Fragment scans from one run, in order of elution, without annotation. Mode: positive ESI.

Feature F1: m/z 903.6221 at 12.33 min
> 159.000(17%)
> 227.003(100%)
> 363.011(57%)
> 431.024(30%)
> 538.385(51%)
> 565.379(61%)
> 566.379(19%)
> 567.013(17%)
> 579.385(20%)
> 607.399(36%)
> 609.380(30%)
> 610.386(22%)
> 625.417(62%)
> 635.027(34%)

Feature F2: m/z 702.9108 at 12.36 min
> 159.001(47%)
> 227.004(79%)
> 295.009(11%)
> 363.012(42%)
> 431.016(100%)
> 495.392(10%)
> 499.021(44%)
> 499.592(12%)
> 500.024(10%)
> 567.019(33%)
> 663.633(10%)
> 699.165(11%)
> 699.785(10%)
> 700.840(12%)

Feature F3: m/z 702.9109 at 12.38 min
> 123.117(7%)
> 158.963(23%)
> 226.950(100%)
> 265.963(7%)
> 346.154(8%)
> 362.925(24%)
> 430.914(68%)
> 431.911(19%)
> 498.900(15%)
> 566.895(27%)
> 663.451(21%)
> 669.483(7%)
> 698.995(12%)
> 701.391(13%)

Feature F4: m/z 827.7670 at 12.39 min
> 158.962(42%)
> 226.952(100%)
> 237.223(30%)
> 362.924(35%)
> 419.956(33%)
> 509.318(45%)
> 549.479(36%)
> 551.504(87%)
> 556.831(39%)
> 571.466(57%)
> 572.476(35%)
> 573.400(32%)
> 763.516(61%)
> 825.578(39%)

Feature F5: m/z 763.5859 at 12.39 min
> 127.039(54%)
> 156.985(51%)
> 158.968(49%)
> 201.075(52%)
> 254.980(49%)
> 283.108(57%)
> 294.936(64%)
> 430.915(51%)
> 495.284(73%)
> 509.307(100%)
> 522.615(56%)
> 663.471(53%)
> 665.359(51%)
> 761.433(60%)

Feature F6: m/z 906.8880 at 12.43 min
> 226.951(100%)
> 294.940(22%)
> 362.925(48%)
> 430.915(20%)
> 432.934(21%)
> 498.900(29%)
> 565.245(16%)
> 566.249(17%)
> 566.875(19%)
> 575.267(19%)
> 634.878(31%)
> 770.856(52%)
> 903.565(38%)
> 904.562(34%)

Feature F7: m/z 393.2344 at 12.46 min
> 107.964(17%)
> 158.964(100%)
> 183.077(21%)
> 201.991(16%)
> 221.071(17%)
> 226.950(57%)
> 229.121(20%)
> 257.041(16%)
> 280.266(17%)
> 282.178(18%)
> 325.062(17%)
> 349.161(18%)
> 350.050(17%)
> 391.239(16%)

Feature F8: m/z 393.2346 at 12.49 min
> 158.963(100%)
> 226.950(55%)
> 265.961(25%)
> 324.052(23%)
> 360.999(37%)
> 373.821(29%)
> 391.121(26%)

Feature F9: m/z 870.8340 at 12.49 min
> 157.983(10%)
> 158.963(14%)
> 207.957(9%)
> 226.947(100%)
> 227.953(8%)
> 239.241(9%)
> 265.961(9%)
> 268.969(8%)
> 420.885(10%)
> 430.910(20%)
> 431.908(8%)
> 566.881(10%)
> 702.873(16%)
> 867.523(13%)

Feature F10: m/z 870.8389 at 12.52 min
> 158.973(21%)
> 226.965(100%)
> 227.969(12%)
> 271.015(11%)
> 294.955(15%)
> 327.038(12%)
> 362.949(22%)
> 430.938(23%)
> 431.954(12%)
> 437.182(13%)
> 464.907(11%)
> 566.920(23%)
> 702.895(14%)
> 867.576(12%)

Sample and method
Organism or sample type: Cyanobacteria
Acquired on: maXis
Preparation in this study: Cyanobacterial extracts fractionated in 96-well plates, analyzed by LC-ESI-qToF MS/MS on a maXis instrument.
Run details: method: LC-ESI-qToF MS/MS, maXis
Title: Cyanobacteria
